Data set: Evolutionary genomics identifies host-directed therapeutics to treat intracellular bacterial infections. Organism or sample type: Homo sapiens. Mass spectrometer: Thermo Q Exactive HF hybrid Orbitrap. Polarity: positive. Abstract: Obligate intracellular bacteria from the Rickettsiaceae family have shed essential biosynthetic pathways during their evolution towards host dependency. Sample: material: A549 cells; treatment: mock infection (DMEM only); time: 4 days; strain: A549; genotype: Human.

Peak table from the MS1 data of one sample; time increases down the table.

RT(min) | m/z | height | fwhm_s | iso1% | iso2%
8.92 | 332.095 | 1.5e6 | 5 | 14 | -
8.92 | 333.177 | 8.7e5 | 3 | 19 | -
8.92 | 292.103 | 5.0e5 | 6 | 18 | -
8.92 | 391.193 | 3.2e5 | 3 | - | -
8.92 | 261.181 | 2.3e5 | 3 | - | -
8.92 | 274.092 | 5.0e5 | 6 | - | -
8.92 | 577.351 | 3.6e5 | 3 | 80 | -
8.93 | 274.212 | 5.0e5 | 3 | - | -
8.93 | 701.181 | 3.7e5 | 3 | 27 | -
8.93 | 95.026 | 3.3e5 | 3 | - | -
8.93 | 186.124 | 2.7e5 | 5 | - | -
8.94 | 402.094 | 2.4e6 | 4 | 16 | -
8.94 | 100.076 | 1.8e6 | 3 | - | -
8.94 | 833.458 | 5.9e5 | 3 | 152 | -
8.94 | 214.078 | 5.5e5 | 21 | - | -
8.94 | 214.101 | 4.3e5 | 5 | - | -
8.94 | 759.218 | 3.0e5 | 3 | 44 | -
8.94 | 305.145 | 2.7e5 | 5 | - | -
8.94 | 426.738 | 9.5e5 | 4 | 42 | -
8.94 | 214.080 | 4.0e5 | 5 | - | -
8.95 | 93.074 | 2.1e6 | 3 | - | -
8.95 | 360.150 | 6.4e5 | 8 | 15 | -
8.95 | 373.256 | 5.4e5 | 7 | 20 | -
8.95 | 359.240 | 4.0e5 | 3 | - | -
8.95 | 343.123 | 3.6e5 | 3 | - | -
8.95 | 428.287 | 2.6e5 | 6 | - | -
8.96 | 365.105 | 1.7e6 | 8 | - | -
8.96 | 405.198 | 4.3e5 | 3 | - | -
8.96 | 317.218 | 2.8e5 | 3 | - | -
8.96 | 716.065 | 2.7e5 | 3 | 117 | -
8.97 | 77.039 | 3.1e5 | 10 | - | -
8.97 | 488.235 | 2.3e5 | 3 | - | -
8.97 | 205.082 | 1.2e6 | 3 | 11 | -
8.97 | 158.129 | 6.1e5 | 5 | - | -
8.97 | 312.116 | 5.7e5 | 3 | 13 | -
8.97 | 775.394 | 4.1e5 | 3 | 32 | -
8.97 | 405.144 | 3.8e5 | 3 | - | -
8.97 | 171.005 | 2.8e5 | 5 | - | -
8.97 | 622.836 | 2.3e5 | 4 | - | -
8.98 | 367.121 | 7.7e5 | 4 | 15 | -
8.98 | 182.985 | 5.3e5 | 16 | - | -
8.98 | 225.132 | 3.3e5 | 4 | - | -
8.99 | 61.040 | 1.2e6 | 42 | - | -
8.99 | 329.005 | 5.9e5 | 81 | - | -
8.99 | 830.992 | 3.9e5 | 4 | 72 | -
8.99 | 416.229 | 3.4e5 | 4 | - | -
8.99 | 634.106 | 3.3e5 | 3 | 75 | -
8.99 | 366.041 | 2.9e5 | 2 | - | -
8.99 | 845.138 | 2.4e5 | 4 | 121 | -
8.99 | 345.224 | 2.0e6 | 4 | 16 | -
8.99 | 712.048 | 5.0e5 | 3 | 97 | -
8.99 | 634.357 | 3.6e5 | 4 | - | -
8.99 | 362.166 | 3.2e5 | 4 | - | -
8.99 | 216.985 | 2.7e5 | 2 | - | -
8.99 | 389.178 | 2.4e5 | 3 | - | -
9.00 | 195.003 | 6.0e5 | 3 | - | -
9.00 | 321.676 | 4.0e5 | 3 | - | -
9.00 | 214.101 | 3.0e5 | 2 | - | -
9.00 | 203.201 | 2.8e5 | 3 | - | -
9.01 | 98.984 | 1.8e6 | 4 | - | -
9.01 | 370.052 | 5.9e5 | 2 | - | -
9.01 | 845.808 | 3.6e5 | 3 | - | -
9.01 | 430.277 | 3.2e5 | 3 | - | -
9.01 | 732.747 | 2.9e5 | 5 | 100 | -
9.01 | 323.145 | 2.9e5 | 4 | - | -
9.01 | 74.096 | 1.3e6 | 15 | - | -
9.01 | 76.039 | 3.1e5 | 4 | - | -
9.01 | 608.256 | 2.9e5 | 3 | 52 | -
9.01 | 251.123 | 2.5e5 | 3 | - | -
9.01 | 300.202 | 2.3e5 | 6 | - | -
9.02 | 100.076 | 2.0e6 | 3 | - | -
9.02 | 326.182 | 8.9e5 | 3 | - | -
9.03 | 741.908 | 2.5e6 | 5 | 70 | -
9.03 | 289.206 | 1.7e6 | 3 | - | -
9.03 | 77.039 | 3.0e5 | 3 | - | -
9.03 | 480.104 | 2.3e5 | 3 | - | -
9.04 | 742.159 | 2.7e6 | 4 | - | -
9.04 | 741.658 | 1.6e6 | 4 | 46 | -
9.04 | 249.108 | 1.5e6 | 3 | - | -
9.04 | 136.062 | 7.8e5 | 12 | - | -
9.04 | 635.361 | 6.8e5 | 4 | 72 | -
9.04 | 343.233 | 3.0e5 | 3 | - | -
9.04 | 361.244 | 2.7e5 | 3 | - | -
9.04 | 174.160 | 2.6e5 | 4 | - | -
9.04 | 189.173 | 2.4e5 | 3 | - | -
9.04 | 637.157 | 7.4e5 | 5 | 29 | -
9.04 | 335.703 | 4.7e5 | 3 | - | -
9.04 | 214.101 | 4.4e5 | 11 | - | -
9.04 | 375.223 | 2.8e5 | 5 | - | -
9.04 | 719.925 | 2.5e5 | 2 | - | -
9.05 | 219.097 | 1.6e6 | 3 | 12 | -
9.05 | 309.616 | 4.5e5 | 3 | - | -
9.05 | 306.577 | 4.4e5 | 3 | - | -
9.05 | 363.187 | 4.3e5 | 3 | - | -
9.05 | 361.171 | 3.9e5 | 3 | - | -
9.05 | 142.032 | 3.7e5 | 3 | - | -
9.05 | 376.706 | 2.7e5 | 4 | - | -
9.05 | 536.299 | 2.7e5 | 4 | 88 | -
9.06 | 177.087 | 1.7e6 | 5 | - | -
9.06 | 233.059 | 1.5e6 | 3 | 9 | -
9.06 | 345.249 | 1.3e6 | 3 | 25 | -
9.06 | 162.022 | 8.9e5 | 4 | - | -
9.06 | 291.064 | 5.0e5 | 3 | - | -
9.06 | 77.272 | 4.6e5 | 3 | - | -
9.06 | 77.274 | 3.6e5 | 3 | - | -
9.06 | 68.351 | 2.8e5 | 3 | - | -
9.06 | 626.362 | 1.6e6 | 3 | 36 | -
9.06 | 313.684 | 1.2e6 | 4 | 39 | -
9.06 | 375.235 | 8.2e5 | 3 | - | -
9.06 | 290.080 | 7.4e5 | 3 | - | -
9.06 | 76.022 | 6.0e5 | 3 | - | -
9.06 | 84.045 | 5.7e5 | 3 | - | -
9.06 | 245.059 | 4.6e5 | 3 | - | -
9.06 | 100.021 | 3.8e5 | 3 | - | -
9.06 | 375.206 | 3.5e5 | 4 | - | -
9.06 | 151.625 | 3.2e5 | 4 | - | -
9.06 | 432.282 | 3.1e5 | 3 | - | -
9.06 | 868.408 | 3.0e5 | 4 | 160 | -
9.06 | 443.224 | 2.6e5 | 6 | - | -
9.07 | 655.154 | 1.0e6 | 6 | 31 | -
9.07 | 664.341 | 1.0e6 | 3 | 42 | -
9.07 | 356.193 | 3.1e5 | 3 | - | -
9.07 | 417.245 | 2.9e5 | 5 | - | -
9.07 | 103.123 | 2.8e5 | 4 | - | -
9.07 | 157.108 | 2.6e5 | 4 | - | -
9.08 | 628.825 | 7.8e5 | 5 | 100 | -
9.08 | 248.124 | 2.0e6 | 3 | 10 | -
9.08 | 557.340 | 1.4e6 | 3 | 34 | -
9.08 | 406.232 | 7.7e5 | 6 | - | -
9.08 | 371.240 | 6.3e5 | 9 | - | -
9.08 | 317.218 | 6.1e5 | 5 | - | -
9.08 | 408.197 | 3.6e5 | 3 | - | -
9.08 | 389.251 | 2.9e5 | 3 | - | -
9.08 | 442.277 | 2.9e5 | 3 | - | -
9.08 | 346.047 | 2.7e5 | 5 | - | -
9.09 | 288.228 | 2.5e6 | 3 | 18 | -
9.09 | 259.086 | 5.8e5 | 3 | - | -
9.10 | 447.172 | 7.9e5 | 3 | 21 | -
9.10 | 214.077 | 4.4e5 | 7 | - | -
9.10 | 287.135 | 2.5e5 | 3 | - | -
9.10 | 370.052 | 2.5e5 | 3 | - | -
9.11 | 420.197 | 3.6e5 | 3 | - | -
9.11 | 77.039 | 2.8e5 | 5 | - | -
9.11 | 629.160 | 2.7e5 | 7 | - | -
9.11 | 253.079 | 2.3e5 | 4 | - | -
9.11 | 406.734 | 3.0e5 | 6 | - | -
9.11 | 690.981 | 2.6e5 | 4 | - | -
9.12 | 463.747 | 6.9e5 | 5 | 53 | -
9.12 | 331.234 | 6.6e5 | 3 | - | -
9.12 | 632.127 | 5.3e5 | 4 | 24 | -
9.12 | 403.230 | 4.8e5 | 3 | 16 | -
9.12 | 290.134 | 2.6e5 | 4 | - | -
9.13 | 249.108 | 1.4e6 | 3 | 11 | -
9.13 | 342.070 | 1.2e6 | 4 | 12 | -
9.13 | 235.092 | 1.0e6 | 3 | - | -
9.13 | 199.131 | 9.2e5 | 3 | 24 | -
9.13 | 97.028 | 7.1e5 | 6 | - | -
9.13 | 449.224 | 6.2e5 | 3 | - | -
9.13 | 327.008 | 5.8e5 | 81 | - | -
9.13 | 645.393 | 4.6e5 | 3 | 29 | -
9.13 | 266.123 | 3.7e5 | 5 | - | -
9.13 | 351.158 | 3.5e5 | 3 | - | -
9.13 | 534.254 | 3.2e5 | 3 | 58 | -
9.13 | 282.118 | 3.1e5 | 6 | - | -
9.13 | 168.990 | 1.2e6 | 5 | - | -
9.13 | 493.025 | 8.5e5 | 4 | 19 | -
9.13 | 150.979 | 3.0e5 | 5 | - | -
9.13 | 186.016 | 2.6e5 | 6 | - | -
9.14 | 186.124 | 7.9e5 | 4 | 16 | -
9.14 | 347.025 | 5.3e5 | 5 | - | -
9.14 | 186.087 | 4.6e5 | 3 | - | -
9.14 | 425.250 | 2.9e5 | 4 | 46 | -
9.14 | 510.052 | 2.8e5 | 4 | - | -
9.14 | 649.078 | 2.6e5 | 4 | - | -
9.15 | 100.076 | 2.1e6 | 14 | 6 | -
9.15 | 255.145 | 7.6e5 | 3 | - | -
9.15 | 288.119 | 6.3e5 | 3 | - | -
9.15 | 347.229 | 6.1e5 | 3 | 24 | -
9.15 | 332.145 | 4.6e5 | 4 | - | -
9.15 | 627.312 | 3.1e5 | 5 | 93 | -
9.15 | 237.054 | 2.8e5 | 3 | - | -
9.15 | 391.182 | 2.6e5 | 3 | - | -
9.16 | 152.108 | 9.0e5 | 6 | - | -
9.16 | 691.880 | 3.7e5 | 3 | 51 | -
9.16 | 131.129 | 2.5e5 | 3 | - | -
9.16 | 331.161 | 2.3e5 | 8 | 22 | -
9.16 | 454.182 | 1.1e6 | 3 | 25 | -
9.16 | 242.077 | 4.8e5 | 3 | - | -
9.16 | 515.008 | 3.9e5 | 5 | 21 | -
9.17 | 344.059 | 5.6e5 | 5 | - | -
9.17 | 691.629 | 2.6e5 | 3 | 100 | -
9.18 | 187.071 | 2.2e6 | 3 | 8 | -
9.18 | 306.159 | 1.2e6 | 3 | - | -
9.18 | 214.647 | 5.2e5 | 3 | - | -
9.18 | 226.123 | 3.3e5 | 5 | - | -
9.18 | 190.972 | 2.8e5 | 4 | - | -
9.18 | 388.255 | 2.7e5 | 3 | - | -
9.18 | 227.655 | 2.6e5 | 3 | - | -
9.18 | 374.239 | 2.5e5 | 6 | - | -
9.18 | 88.039 | 2.8e6 | 1 | - | -
9.18 | 323.200 | 2.1e6 | 2 | 36 | -
9.18 | 375.223 | 1.4e6 | 2 | 16 | -
9.18 | 458.080 | 8.2e5 | 2 | 15 | -
9.18 | 309.129 | 7.0e5 | 3 | - | -
9.18 | 198.089 | 6.9e5 | 7 | - | -
9.18 | 253.129 | 6.1e5 | 2 | - | -
9.18 | 338.723 | 5.1e5 | 2 | 38 | -
9.18 | 358.191 | 3.5e5 | 3 | - | -
9.18 | 375.235 | 2.8e5 | 2 | - | -
9.18 | 361.172 | 2.5e5 | 2 | - | -
9.18 | 455.114 | 2.3e5 | 2 | - | -
9.19 | 626.387 | 6.7e5 | 4 | 49 | -
9.19 | 234.108 | 5.7e5 | 2 | - | -
9.19 | 253.008 | 5.0e5 | 2 | - | -
9.19 | 360.140 | 4.3e5 | 3 | - | -
9.19 | 706.373 | 2.9e5 | 2 | 177 | -
9.19 | 135.042 | 2.3e5 | 2 | - | -
9.20 | 116.034 | 1.9e6 | 3 | - | -
9.20 | 74.024 | 1.3e6 | 3 | - | -
9.20 | 364.064 | 1.2e6 | 2 | - | -
9.20 | 196.074 | 4.7e5 | 3 | - | -
9.20 | 233.655 | 4.1e5 | 3 | - | -
9.20 | 124.087 | 3.2e5 | 2 | - | -
9.20 | 231.026 | 8.6e5 | 4 | - | -
9.20 | 508.109 | 6.4e5 | 3 | - | -
9.20 | 77.039 | 3.6e5 | 3 | - | -
9.20 | 557.316 | 3.3e5 | 3 | - | -
9.20 | 115.039 | 2.8e5 | 2 | - | -
9.21 | 91.783 | 1.8e6 | 2 | - | -
9.21 | 91.785 | 1.3e6 | 2 | - | -
9.21 | 531.136 | 8.6e5 | 2 | - | -
9.21 | 116.011 | 6.2e5 | 3 | - | -
9.22 | 414.092 | 2.5e6 | 3 | - | -
9.22 | 104.107 | 1.1e6 | 2 | - | -
9.22 | 184.777 | 1.7e6 | 2 | - | -
9.22 | 183.373 | 1.5e6 | 2 | - | -
9.22 | 474.292 | 9.7e5 | 4 | - | -
9.22 | 319.140 | 9.3e5 | 2 | - | -
9.22 | 505.143 | 6.5e5 | 2 | - | -
9.22 | 316.116 | 5.1e5 | 2 | - | -
9.22 | 352.056 | 4.5e5 | 2 | - | -
9.22 | 71.073 | 3.7e5 | 2 | - | -
9.22 | 140.011 | 3.7e5 | 5 | - | -
9.22 | 80.974 | 3.1e5 | 4 | - | -
9.23 | 77.039 | 3.7e5 | 2 | - | -
9.23 | 118.435 | 3.4e5 | 3 | - | -
9.24 | 255.145 | 1.6e6 | 3 | - | -
9.24 | 277.103 | 8.5e5 | 3 | - | -
9.24 | 304.032 | 1.1e6 | 14 | - | -
9.24 | 175.144 | 1.1e6 | 2 | - | -
9.24 | 191.066 | 1.0e6 | 3 | - | -
9.24 | 190.082 | 6.7e5 | 3 | - | -
9.24 | 532.120 | 6.6e5 | 2 | - | -
9.24 | 189.134 | 6.4e5 | 2 | - | -
9.25 | 349.054 | 2.0e6 | 4 | - | -
9.25 | 343.203 | 1.2e6 | 3 | - | -
9.25 | 380.235 | 3.8e5 | 3 | - | -
9.26 | 472.279 | 1.1e6 | 3 | - | -
9.26 | 184.049 | 9.3e5 | 2 | - | -
9.26 | 472.029 | 8.5e5 | 3 | - | -
9.26 | 172.120 | 7.8e5 | 4 | - | -
9.26 | 629.036 | 4.9e5 | 3 | 147 | -
9.26 | 93.074 | 2.4e6 | 14 | - | -
9.26 | 338.182 | 1.5e6 | 2 | - | -
9.26 | 276.119 | 1.3e6 | 5 | - | -
9.26 | 211.038 | 5.2e5 | 2 | - | -
9.26 | 250.153 | 4.6e5 | 2 | - | -
9.26 | 487.299 | 2.3e5 | 2 | - | -
9.27 | 343.234 | 1.2e6 | 3 | - | -
9.27 | 450.263 | 5.7e5 | 2 | - | -
9.27 | 553.281 | 4.3e5 | 3 | - | -
9.27 | 84.081 | 2.8e5 | 4 | - | -
9.28 | 569.329 | 9.3e5 | 3 | 36 | -
9.28 | 472.531 | 7.0e5 | 3 | - | -
9.28 | 130.086 | 5.5e5 | 7 | - | -
9.28 | 227.114 | 5.3e5 | 4 | - | -
9.28 | 329.679 | 3.1e5 | 2 | - | -
9.29 | 235.092 | 1.3e6 | 3 | - | -
9.29 | 185.116 | 1.0e6 | 5 | 26 | -
9.29 | 184.104 | 3.6e5 | 3 | - | -
9.29 | 92.037 | 2.9e5 | 16 | - | -
9.29 | 476.282 | 2.7e5 | 3 | - | -
9.29 | 61.544 | 3.0e5 | 2 | - | -
9.29 | 123.594 | 3.0e5 | 2 | - | -
9.30 | 61.040 | 1.2e6 | 42 | - | -
9.30 | 90.091 | 4.6e5 | 20 | - | -
9.31 | 324.701 | 7.3e5 | 2 | 31 | -
9.31 | 534.940 | 5.0e5 | 5 | 107 | -
9.31 | 163.071 | 4.8e5 | 2 | - | -
9.31 | 288.176 | 4.0e5 | 3 | - | -
9.31 | 253.129 | 3.2e5 | 5 | - | -
9.31 | 89.107 | 1.7e6 | 2 | 6 | -
9.31 | 97.028 | 9.2e5 | 4 | - | -
9.31 | 262.103 | 7.7e5 | 2 | - | -
9.31 | 234.108 | 6.0e5 | 5 | - | -
9.31 | 204.098 | 4.6e5 | 2 | - | -
9.31 | 231.026 | 3.2e5 | 3 | - | -
9.31 | 307.708 | 3.1e5 | 3 | - | -
9.31 | 213.016 | 2.9e5 | 4 | - | -
9.31 | 248.053 | 2.7e5 | 2 | - | -
9.33 | 157.135 | 6.0e5 | 3 | - | -
9.33 | 731.630 | 3.5e5 | 3 | - | -
9.33 | 77.039 | 2.6e5 | 3 | - | -
9.33 | 380.112 | 2.4e5 | 3 | - | -
9.33 | 238.092 | 1.2e6 | 3 | - | -
9.33 | 303.202 | 4.1e5 | 3 | - | -
9.33 | 356.192 | 3.9e5 | 3 | - | -
9.33 | 159.610 | 2.6e5 | 2 | - | -
9.33 | 106.050 | 2.3e5 | 3 | - | -
9.34 | 310.176 | 6.7e5 | 3 | - | -
9.35 | 688.887 | 7.4e5 | 3 | 75 | -
9.35 | 275.135 | 5.7e5 | 3 | - | -
9.35 | 292.102 | 5.0e5 | 8 | - | -
9.35 | 676.681 | 4.7e5 | 3 | 81 | -
9.35 | 475.287 | 3.2e5 | 3 | - | -
9.36 | 263.087 | 1.1e6 | 3 | - | -
9.36 | 255.064 | 8.4e5 | 3 | - | -
9.36 | 301.152 | 5.7e5 | 3 | - | -
9.36 | 863.737 | 4.8e5 | 2 | 104 | -
9.36 | 389.214 | 4.4e5 | 2 | - | -
9.36 | 484.276 | 3.7e5 | 2 | - | -
9.36 | 219.639 | 3.1e5 | 5 | - | -
9.36 | 245.077 | 2.3e5 | 3 | - | -
9.36 | 467.764 | 8.6e5 | 2 | 54 | -
9.36 | 356.166 | 3.5e5 | 2 | - | -
9.36 | 207.639 | 3.1e5 | 3 | - | -
9.36 | 743.432 | 2.9e5 | 4 | - | -
9.36 | 681.006 | 2.4e5 | 3 | 174 | -
9.37 | 100.076 | 2.0e6 | 9 | - | -
9.37 | 309.129 | 1.3e6 | 3 | 9 | -
9.37 | 213.639 | 5.7e5 | 3 | - | -
9.38 | 161.128 | 9.9e5 | 4 | - | -
9.38 | 227.114 | 7.2e5 | 3 | - | -
9.38 | 214.077 | 5.8e5 | 8 | - | -
9.38 | 546.202 | 4.9e5 | 3 | 31 | -
9.38 | 119.068 | 4.5e5 | 24 | - | -
9.38 | 606.371 | 3.7e5 | 2 | 82 | -
9.38 | 144.102 | 3.4e5 | 3 | - | -
9.38 | 171.113 | 2.4e5 | 5 | - | -
9.38 | 423.253 | 2.3e5 | 4 | - | -
9.38 | 447.242 | 6.6e5 | 4 | 45 | -
9.38 | 221.077 | 6.4e5 | 3 | - | -
9.38 | 743.767 | 3.1e5 | 4 | 79 | -
9.38 | 172.108 | 2.4e5 | 4 | - | -
9.38 | 286.661 | 2.3e5 | 3 | - | -
9.39 | 189.134 | 6.4e5 | 3 | - | -
9.39 | 214.101 | 4.9e5 | 2 | - | -
9.39 | 276.119 | 4.5e5 | 2 | - | -
9.39 | 435.208 | 4.0e5 | 2 | - | -
9.40 | 205.082 | 2.7e6 | 2 | 9 | -
9.40 | 217.082 | 7.2e5 | 2 | - | -
9.40 | 233.059 | 5.4e5 | 5 | - | -
9.40 | 260.171 | 5.4e5 | 2 | - | -
9.40 | 137.091 | 4.5e5 | 2 | - | -
9.40 | 209.139 | 4.4e5 | 3 | - | -
9.40 | 760.555 | 3.0e5 | 5 | - | -
9.40 | 718.793 | 2.8e5 | 2 | - | -
9.40 | 70.065 | 2.6e5 | 101 | - | -
9.40 | 110.071 | 2.7e6 | 1 | - | -
9.40 | 235.092 | 2.0e6 | 3 | 9 | -
9.40 | 184.026 | 9.1e5 | 6 | - | -
9.40 | 387.698 | 8.7e5 | 4 | 43 | -
9.40 | 138.055 | 3.4e5 | 7 | - | -
9.40 | 470.144 | 3.0e5 | 4 | - | -
9.40 | 578.266 | 2.9e5 | 2 | - | -
9.41 | 485.129 | 7.7e5 | 5 | - | -
9.41 | 234.108 | 5.4e5 | 3 | - | -
9.41 | 133.080 | 4.3e5 | 15 | - | -
9.41 | 844.786 | 4.3e5 | 3 | 104 | -
9.41 | 460.613 | 4.2e5 | 3 | 82 | -
9.41 | 748.377 | 2.8e5 | 2 | - | -
9.41 | 543.260 | 2.3e5 | 3 | 108 | -
9.42 | 77.039 | 3.8e5 | 5 | - | -
9.42 | 193.082 | 2.3e6 | 3 | - | -
9.42 | 690.416 | 9.2e5 | 3 | 87 | -
9.42 | 715.927 | 7.9e5 | 3 | 68 | -
9.42 | 157.074 | 5.6e5 | 4 | - | -
9.42 | 178.059 | 4.6e5 | 3 | - | -
9.42 | 718.593 | 3.2e5 | 4 | - | -
9.42 | 361.208 | 2.9e5 | 3 | - | -
9.42 | 146.081 | 2.5e5 | 2 | - | -
9.43 | 602.825 | 2.7e6 | 2 | 59 | -
9.43 | 204.087 | 2.2e6 | 5 | 9 | -
9.43 | 184.117 | 1.1e6 | 6 | - | -
9.43 | 331.036 | 9.6e5 | 10 | - | -
9.43 | 484.743 | 7.2e5 | 2 | 50 | -
9.43 | 146.980 | 5.7e5 | 18 | - | -
9.43 | 302.063 | 5.6e5 | 6 | - | -
9.43 | 339.142 | 4.5e5 | 5 | - | -
9.43 | 111.055 | 4.4e5 | 6 | - | -
9.43 | 349.701 | 3.8e5 | 2 | - | -
9.43 | 307.507 | 3.3e5 | 2 | - | -
9.43 | 725.614 | 3.0e5 | 2 | - | -
9.43 | 747.710 | 2.9e5 | 2 | 68 | -
9.43 | 821.923 | 2.4e5 | 2 | - | -
9.44 | 170.092 | 1.8e6 | 4 | 8 | -
9.44 | 261.119 | 5.7e5 | 3 | - | -
9.44 | 190.082 | 3.5e5 | 2 | - | -
9.45 | 752.018 | 2.5e6 | 3 | 92 | -
9.45 | 757.694 | 1.6e6 | 2 | 105 | -
